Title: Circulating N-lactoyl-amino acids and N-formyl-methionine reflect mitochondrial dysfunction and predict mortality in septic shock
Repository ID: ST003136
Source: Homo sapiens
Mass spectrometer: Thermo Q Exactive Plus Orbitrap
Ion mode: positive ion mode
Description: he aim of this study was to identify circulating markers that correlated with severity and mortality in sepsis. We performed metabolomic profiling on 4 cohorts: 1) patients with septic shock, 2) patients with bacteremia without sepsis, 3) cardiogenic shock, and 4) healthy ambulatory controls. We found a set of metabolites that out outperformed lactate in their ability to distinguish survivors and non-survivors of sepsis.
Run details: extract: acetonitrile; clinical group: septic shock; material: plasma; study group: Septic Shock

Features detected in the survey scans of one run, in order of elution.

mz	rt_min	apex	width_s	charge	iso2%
289.071	6.32	1.5e5	7	-	-
466.993	6.32	1.0e5	8	-	-
241.130	6.32	6.1e4	8	-	-
136.076	6.32	4.5e4	22	-	-
98.059	6.32	4.2e4	6	-	-
695.073	6.34	1.1e6	6	1	35
717.055	6.34	6.6e5	6	1	38
441.034	6.34	4.7e5	6	1	-
353.023	6.34	4.1e5	6	-	-
148.060	6.34	3.9e5	5	-	-
239.064	6.34	3.7e5	4	-	-
159.113	6.34	3.3e5	7	-	-
109.060	6.34	2.6e5	12	-	-
162.076	6.34	2.1e5	25	-	-
227.064	6.34	1.8e5	5	-	-
271.090	6.34	1.6e5	4	-	-
78.765	6.34	1.5e5	5	-	-
288.119	6.34	1.4e5	8	-	-
396.987	6.34	1.2e5	6	-	-
779.029	6.34	1.1e5	6	1	-
271.078	6.34	9.6e4	6	-	-
142.035	6.34	8.6e4	5	-	-
247.004	6.34	6.9e4	7	-	-
176.103	6.36	1.1e6	7	1	-
159.076	6.36	7.4e5	7	-	-
739.037	6.36	4.3e5	6	1	-
346.009	6.36	3.1e5	9	-	-
375.005	6.36	3.1e5	6	-	-
165.051	6.36	2.8e5	11	-	-
189.087	6.36	2.6e5	5	-	-
133.061	6.36	2.2e5	8	-	-
93.065	6.36	1.8e5	24	-	-
285.069	6.36	1.7e5	5	-	-
231.066	6.36	1.4e5	5	-	-
367.991	6.36	1.3e5	7	-	-
214.032	6.36	1.2e5	5	-	-
278.124	6.36	9.0e4	5	-	-
824.020	6.36	8.7e4	5	-	-
263.087	6.36	7.9e4	6	-	-
330.098	6.36	7.9e4	8	-	-
219.098	6.36	7.4e4	5	-	-
124.024	6.36	7.3e4	7	-	-
167.049	6.36	6.5e4	5	-	-
392.287	6.36	5.0e4	21	-	-
185.032	6.38	2.0e5	8	-	-
379.150	6.38	2.0e5	8	-	-
214.058	6.38	1.5e5	11	-	-
209.073	6.38	1.2e5	8	-	-
324.149	6.38	8.6e4	21	-	-
375.139	6.38	8.3e4	4	-	-
210.074	6.38	7.7e4	5	-	-
168.096	6.38	5.9e4	21	-	-
157.074	6.40	2.6e5	14	-	-
95.060	6.40	1.3e5	14	-	-
260.124	6.40	1.1e5	11	-	-
274.140	6.40	9.3e4	6	-	-
82.052	6.40	7.3e4	16	-	-
111.068	6.40	4.9e4	12	-	-
274.910	6.42	6.5e5	10	-	-
124.087	6.42	3.9e5	23	-	-
129.139	6.42	3.5e5	8	-	-
318.900	6.42	3.3e5	10	-	-
340.882	6.42	2.7e5	9	-	-
359.124	6.42	2.5e5	13	1	-
158.916	6.42	2.1e5	5	-	-
430.161	6.42	1.5e5	10	-	-
93.045	6.42	9.6e4	14	-	-
386.124	6.42	8.5e4	13	-	-
535.073	6.42	7.9e4	16	-	-
501.199	6.42	6.8e4	13	-	-
632.848	6.42	4.7e4	7	-	-
400.903	6.42	4.5e4	6	-	-
146.926	6.42	4.4e4	7	-	-
526.883	6.42	4.3e4	6	-	-
334.137	6.42	4.3e4	12	-	-
570.847	6.42	4.1e4	6	-	-
74.096	6.44	2.3e5	17	-	-
111.055	6.44	1.7e5	21	-	-
205.082	6.44	1.6e5	7	-	-
349.172	6.44	1.5e5	5	-	-
285.119	6.44	1.2e5	5	-	-
232.129	6.44	1.1e5	5	-	-
76.076	6.44	1.1e5	23	-	-
446.846	6.44	8.9e4	6	-	-
286.151	6.44	8.6e4	5	-	-
422.885	6.44	8.0e4	7	-	-
99.067	6.44	7.3e4	17	-	-
175.119	6.44	6.4e4	9	-	-
279.044	6.44	6.0e4	5	-	-
464.883	6.44	5.1e4	6	-	-
281.048	6.44	4.1e4	7	-	-
257.074	6.46	4.4e5	7	-	-
194.033	6.46	2.9e5	13	-	-
392.116	6.46	2.1e5	12	-	-
191.066	6.46	1.9e5	10	-	-
349.111	6.46	1.8e5	6	-	-
279.056	6.46	1.6e5	7	-	-
156.082	6.46	1.5e5	13	-	-
337.153	6.46	1.5e5	11	-	-
257.062	6.46	1.3e5	7	-	-
